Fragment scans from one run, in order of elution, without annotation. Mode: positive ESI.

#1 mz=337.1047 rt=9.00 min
(80.948 25%)
(82.945 4%)
(90.977 42%)
(123.117 3%)
(132.987 6%)
(133.039 3%)
(133.982 6%)
(149.071 19%)
(151.096 3%)
(158.964 17%)
(184.889 6%)
(213.115 4%)
(226.952 16%)
(254.141 4%)
(296.149 29%)
(337.104 100%)

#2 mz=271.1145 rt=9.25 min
(80.948 5%)
(90.977 18%)
(95.085 5%)
(124.087 16%)
(133.982 17%)
(135.002 23%)
(148.087 13%)
(149.071 4%)
(158.961 5%)
(162.998 22%)
(164.930 6%)
(184.889 97%)
(189.114 5%)
(195.138 4%)
(213.113 4%)
(230.140 48%)
(231.124 22%)
(271.115 100%)

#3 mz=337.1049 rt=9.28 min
(80.948 33%)
(82.945 4%)
(89.060 12%)
(89.952 3%)
(90.977 72%)
(132.987 6%)
(133.982 13%)
(149.071 21%)
(151.097 7%)
(156.949 5%)
(158.965 42%)
(172.087 4%)
(179.816 3%)
(184.890 32%)
(213.114 6%)
(226.952 26%)
(252.877 3%)
(254.138 4%)
(278.140 4%)
(289.343 3%)
(296.150 34%)
(337.105 100%)

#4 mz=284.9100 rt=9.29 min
(80.948 100%)
(90.977 45%)
(95.085 4%)
(107.967 21%)
(109.101 3%)
(148.936 3%)
(158.964 5%)
(164.930 10%)
(184.889 36%)
(216.923 15%)
(233.901 5%)
(242.285 19%)
(242.848 4%)
(243.135 4%)
(243.288 26%)
(261.894 12%)

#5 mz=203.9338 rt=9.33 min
(90.977 8%)
(113.964 44%)
(121.016 7%)
(122.071 4%)
(131.975 17%)
(135.003 3%)
(139.027 18%)
(146.071 7%)
(154.990 7%)
(160.087 4%)
(162.043 100%)
(162.103 9%)
(162.907 55%)
(162.998 8%)
(163.046 9%)
(163.087 4%)
(163.098 16%)
(163.122 3%)
(163.907 9%)
(164.081 4%)
(187.098 8%)
(188.081 4%)

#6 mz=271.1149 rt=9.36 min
(80.948 8%)
(90.977 11%)
(124.087 8%)
(133.982 10%)
(135.003 12%)
(148.087 8%)
(149.071 3%)
(162.998 15%)
(164.929 2%)
(182.894 3%)
(184.889 100%)
(189.113 3%)
(190.098 2%)
(213.114 2%)
(230.090 2%)
(230.141 38%)
(231.086 2%)
(231.124 16%)
(254.140 3%)
(254.247 3%)
(271.115 71%)

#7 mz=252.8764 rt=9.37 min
(85.030 2%)
(87.044 4%)
(115.076 2%)
(152.007 15%)
(152.107 2%)
(170.031 2%)
(172.087 9%)
(184.889 100%)
(185.890 9%)
(195.013 3%)
(196.061 2%)
(211.044 3%)
(213.114 4%)

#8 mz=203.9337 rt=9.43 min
(90.977 12%)
(113.964 19%)
(121.016 9%)
(121.076 2%)
(122.071 5%)
(131.974 6%)
(135.003 2%)
(139.027 15%)
(146.071 3%)
(154.991 2%)
(162.043 100%)
(162.102 8%)
(162.907 67%)
(162.998 6%)
(163.047 3%)
(163.087 2%)
(163.098 11%)
(163.123 2%)
(163.907 8%)
(164.081 5%)
(186.102 2%)
(187.098 9%)

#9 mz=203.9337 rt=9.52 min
(90.977 12%)
(113.964 11%)
(121.016 10%)
(121.076 3%)
(122.071 2%)
(131.974 4%)
(139.027 16%)
(146.071 2%)
(162.043 100%)
(162.103 7%)
(162.907 50%)
(162.998 10%)
(163.046 3%)
(163.086 2%)
(163.098 10%)
(163.907 6%)
(164.038 2%)
(164.081 5%)
(164.094 2%)
(176.082 2%)
(186.103 3%)
(187.098 4%)

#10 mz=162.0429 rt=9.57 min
(80.948 6%)
(90.977 7%)
(95.061 1%)
(98.000 3%)
(105.034 3%)
(116.071 3%)
(120.056 1%)
(121.016 65%)
(121.076 3%)
(122.000 3%)
(122.071 10%)
(122.084 2%)
(123.079 1%)
(134.071 1%)
(135.092 3%)
(136.086 1%)
(139.027 75%)
(140.030 1%)
(140.082 4%)
(145.076 2%)
(162.043 100%)

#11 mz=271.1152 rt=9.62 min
(87.045 3%)
(90.977 6%)
(115.964 3%)
(124.087 3%)
(125.071 3%)
(135.003 11%)
(148.087 13%)
(162.998 34%)
(184.889 70%)
(230.091 10%)
(230.141 35%)
(230.986 4%)
(231.124 20%)
(271.115 100%)

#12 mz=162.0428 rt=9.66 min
(80.948 3%)
(90.977 4%)
(98.000 3%)
(116.071 2%)
(121.016 68%)
(121.076 3%)
(122.000 4%)
(122.019 1%)
(122.071 8%)
(122.084 1%)
(123.079 1%)
(135.092 1%)
(139.027 72%)
(140.030 1%)
(140.082 2%)
(162.043 100%)

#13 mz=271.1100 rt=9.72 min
(87.044 5%)
(88.976 4%)
(90.977 15%)
(107.060 4%)
(124.087 8%)
(129.002 4%)
(135.003 9%)
(148.087 10%)
(148.168 4%)
(149.071 6%)
(162.998 48%)
(177.165 5%)
(184.889 88%)
(189.114 7%)
(190.098 5%)
(210.977 5%)
(230.090 9%)
(230.140 100%)
(231.124 34%)

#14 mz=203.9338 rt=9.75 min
(90.977 9%)
(113.964 7%)
(121.016 10%)
(121.076 5%)
(122.071 3%)
(131.974 2%)
(139.027 13%)
(146.071 2%)
(161.107 2%)
(162.043 100%)
(162.065 3%)
(162.103 9%)
(162.907 37%)
(162.998 9%)
(163.047 7%)
(163.086 4%)
(163.098 12%)
(163.123 2%)
(163.907 5%)
(164.081 4%)
(186.103 3%)
(187.098 5%)

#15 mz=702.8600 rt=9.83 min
(90.977 35%)
(158.964 46%)
(226.952 100%)
(227.955 3%)
(294.938 5%)
(362.927 22%)
(430.914 5%)

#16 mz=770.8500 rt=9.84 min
(90.977 37%)
(158.964 47%)
(216.923 1%)
(226.952 100%)
(227.954 5%)
(294.937 5%)
(362.927 25%)
(374.879 1%)
(430.913 13%)
(431.918 1%)
(504.898 1%)
(621.511 1%)

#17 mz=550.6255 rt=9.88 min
(77.072 2%)
(80.948 9%)
(82.944 2%)
(90.977 13%)
(102.023 2%)
(103.017 2%)
(158.964 2%)
(162.997 3%)
(184.889 4%)
(226.953 3%)
(298.346 3%)
(508.715 2%)
(550.629 100%)

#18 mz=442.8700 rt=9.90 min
(80.948 52%)
(82.945 16%)
(90.977 100%)
(107.967 7%)
(158.964 21%)
(162.906 6%)
(184.890 27%)
(185.889 8%)
(201.844 5%)
(225.082 5%)
(260.888 6%)
(308.229 5%)

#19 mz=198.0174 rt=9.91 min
(80.948 15%)
(82.945 2%)
(92.949 2%)
(95.086 2%)
(100.076 4%)
(106.992 2%)
(107.085 2%)
(111.117 2%)
(115.964 100%)
(116.961 2%)
(125.003 5%)
(132.991 4%)
(133.975 29%)
(134.973 2%)
(139.087 7%)
(139.111 1%)
(152.082 1%)
(156.990 9%)
(158.003 2%)
(158.154 6%)
(175.985 2%)
(178.991 1%)

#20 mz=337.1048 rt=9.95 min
(80.948 45%)
(82.945 8%)
(90.977 26%)
(107.967 14%)
(124.087 6%)
(148.087 4%)
(149.071 62%)
(150.074 4%)
(158.965 5%)
(172.088 4%)
(213.114 21%)
(230.141 4%)
(232.871 16%)
(254.141 7%)
(272.865 21%)
(290.848 7%)
(290.876 21%)
(295.165 8%)
(296.150 48%)
(297.057 4%)
(319.167 6%)
(337.104 100%)

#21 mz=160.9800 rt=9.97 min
(78.931 12%)
(89.002 5%)
(107.022 5%)
(108.008 5%)
(109.004 5%)
(113.964 31%)
(114.980 41%)
(115.964 4%)
(117.959 11%)
(119.026 11%)
(119.957 43%)
(120.015 12%)
(121.016 100%)
(121.076 5%)
(130.020 17%)
(132.991 71%)
(135.091 5%)
(137.968 12%)
(139.027 87%)
(155.984 4%)
(156.969 4%)
(157.986 25%)

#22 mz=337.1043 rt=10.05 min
(80.948 21%)
(90.977 14%)
(104.877 3%)
(105.954 3%)
(149.071 27%)
(149.947 3%)
(213.114 14%)
(214.114 4%)
(232.871 7%)
(232.928 6%)
(254.140 7%)
(271.162 3%)
(272.866 15%)
(290.876 13%)
(291.883 4%)
(295.167 4%)
(296.150 37%)
(337.104 100%)

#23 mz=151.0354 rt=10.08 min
(77.999 10%)
(78.999 10%)
(79.018 6%)
(86.007 1%)
(86.026 1%)
(87.004 29%)
(88.004 100%)
(90.008 1%)
(97.010 23%)
(98.014 2%)
(99.014 4%)
(100.014 7%)
(100.024 2%)
(110.020 7%)
(111.020 54%)
(113.964 23%)
(115.964 29%)
(116.972 3%)
(128.019 5%)
(131.974 8%)
(133.975 17%)
(138.980 12%)

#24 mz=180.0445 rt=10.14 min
(84.960 5%)
(97.991 100%)
(98.961 5%)
(98.994 3%)
(105.034 4%)
(111.968 40%)
(113.964 18%)
(116.002 55%)
(116.972 46%)
(116.997 2%)
(128.951 3%)
(129.979 15%)
(131.974 6%)
(134.012 5%)
(135.008 2%)
(139.018 6%)
(139.964 10%)
(139.988 25%)
(148.962 2%)
(152.996 3%)
(155.975 6%)
(157.974 11%)

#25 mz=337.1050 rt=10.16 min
(84.960 7%)
(149.071 8%)
(158.928 8%)
(176.939 3%)
(186.923 7%)
(204.932 11%)
(210.970 2%)
(214.918 13%)
(222.945 3%)
(232.928 100%)
(250.939 46%)
(254.140 2%)
(255.944 10%)
(296.150 10%)
(337.104 43%)

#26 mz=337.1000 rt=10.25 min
(84.960 9%)
(87.898 1%)
(90.977 1%)
(104.870 1%)
(149.071 6%)
(158.928 3%)
(174.920 1%)
(176.938 6%)
(186.923 8%)
(195.115 2%)
(204.933 16%)
(214.917 21%)
(222.943 2%)
(232.928 100%)
(250.939 50%)
(255.944 8%)
(296.150 9%)
(337.104 43%)

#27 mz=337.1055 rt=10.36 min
(84.960 7%)
(115.934 2%)
(149.071 3%)
(158.928 4%)
(176.939 7%)
(186.923 10%)
(199.124 2%)
(202.857 2%)
(204.934 13%)
(214.918 19%)
(222.944 2%)
(232.928 100%)
(246.734 2%)
(250.939 51%)
(255.943 7%)
(263.150 2%)
(282.125 2%)
(296.150 4%)
(337.104 50%)

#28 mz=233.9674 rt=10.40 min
(84.960 58%)
(101.060 5%)
(113.964 9%)
(152.947 88%)
(170.914 9%)
(170.958 100%)
(170.982 9%)
(173.081 9%)
(179.107 28%)
(188.925 21%)
(188.969 7%)
(188.993 4%)
(192.922 20%)
(193.930 64%)
(193.975 8%)
(201.928 40%)
(210.933 11%)
(210.951 81%)
(211.942 63%)
(217.107 33%)
(228.961 25%)
(233.967 6%)

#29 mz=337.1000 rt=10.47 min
(84.960 7%)
(122.876 3%)
(133.061 3%)
(176.939 3%)
(186.923 6%)
(204.933 12%)
(214.918 18%)
(222.944 4%)
(232.928 100%)
(232.950 6%)
(250.939 53%)
(296.150 6%)
(308.913 3%)
(314.924 4%)
(337.104 74%)

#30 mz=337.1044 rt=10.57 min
(84.960 4%)
(97.929 4%)
(104.103 4%)
(167.044 4%)
(186.923 5%)
(191.017 4%)
(214.917 9%)
(230.900 5%)
(232.928 88%)
(250.939 49%)
(267.881 7%)
(295.877 7%)
(313.889 8%)
(337.105 100%)

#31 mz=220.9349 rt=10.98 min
(84.960 4%)
(90.977 100%)
(105.034 2%)
(111.081 2%)
(119.049 11%)
(121.101 2%)
(128.951 10%)
(130.966 7%)
(135.044 3%)
(137.096 2%)
(139.963 4%)
(146.961 7%)
(148.977 7%)
(153.980 3%)
(157.974 2%)
(161.096 3%)
(174.985 10%)
(178.123 18%)
(193.159 3%)
(196.934 2%)
(198.001 2%)
(198.978 4%)

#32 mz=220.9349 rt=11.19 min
(84.960 2%)
(90.977 100%)
(111.081 2%)
(111.969 2%)
(119.049 11%)
(128.951 3%)
(130.967 3%)
(137.097 2%)
(139.963 3%)
(146.961 2%)
(148.977 10%)
(153.981 2%)
(157.974 2%)
(161.096 2%)
(163.039 2%)
(165.091 2%)
(174.984 2%)
(176.972 2%)
(178.122 11%)
(193.159 3%)
(198.928 2%)
(198.978 7%)

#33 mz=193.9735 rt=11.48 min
(82.933 13%)
(84.960 4%)
(87.044 5%)
(89.060 87%)
(107.960 14%)
(109.959 13%)
(128.951 10%)
(133.086 27%)
(135.044 35%)
(136.048 4%)
(138.066 86%)
(141.970 37%)
(141.979 6%)
(142.978 34%)
(146.962 6%)
(149.012 4%)
(152.948 5%)
(152.962 4%)
(169.974 16%)
(170.973 100%)
(176.972 32%)
(177.164 5%)

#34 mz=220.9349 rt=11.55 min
(90.977 100%)
(91.054 2%)
(109.101 2%)
(111.081 2%)
(111.968 3%)
(119.049 12%)
(128.951 8%)
(130.966 6%)
(139.964 5%)
(146.961 3%)
(148.978 6%)
(153.980 2%)
(157.974 6%)
(161.096 2%)
(163.038 2%)
(165.091 3%)
(174.985 3%)
(178.123 15%)
(193.159 3%)
(196.940 3%)
(198.001 2%)
(198.979 2%)

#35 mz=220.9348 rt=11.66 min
(87.045 2%)
(90.977 100%)
(111.081 2%)
(111.968 4%)
(119.049 9%)
(128.951 4%)
(130.967 6%)
(137.096 2%)
(139.963 9%)
(146.961 3%)
(148.977 7%)
(153.091 2%)
(157.974 4%)
(161.096 3%)
(163.040 3%)
(165.091 2%)
(174.986 3%)
(178.123 19%)
(193.159 7%)
(196.939 3%)
(198.001 3%)
(198.977 6%)

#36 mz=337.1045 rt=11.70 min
(92.959 6%)
(196.042 5%)
(210.102 6%)
(232.927 7%)
(267.883 24%)
(285.894 6%)
(295.878 8%)
(296.864 22%)
(313.886 7%)
(314.873 46%)
(337.104 100%)

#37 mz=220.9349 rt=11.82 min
(84.960 3%)
(90.977 100%)
(91.054 2%)
(111.081 3%)
(111.968 6%)
(119.049 16%)
(128.951 7%)
(130.966 3%)
(135.044 3%)
(137.096 3%)
(139.963 3%)
(146.961 7%)
(148.977 10%)
(153.980 3%)
(157.974 3%)
(161.096 3%)
(174.985 4%)
(178.122 14%)
(193.159 4%)
(196.940 3%)
(198.001 2%)
(198.978 4%)

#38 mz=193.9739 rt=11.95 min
(82.933 13%)
(84.960 4%)
(89.060 100%)
(107.960 11%)
(109.959 11%)
(128.951 14%)
(133.086 27%)
(135.044 41%)
(138.066 84%)
(141.970 37%)
(141.980 5%)
(142.978 29%)
(146.961 5%)
(149.012 5%)
(149.059 5%)
(152.948 6%)
(167.070 4%)
(169.974 16%)
(170.958 12%)
(170.973 82%)
(176.972 28%)
(177.164 12%)

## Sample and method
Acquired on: Q Exactive
Study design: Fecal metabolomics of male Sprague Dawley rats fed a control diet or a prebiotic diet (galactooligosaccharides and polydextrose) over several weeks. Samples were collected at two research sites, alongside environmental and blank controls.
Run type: blank
Project: ONR RatStudy
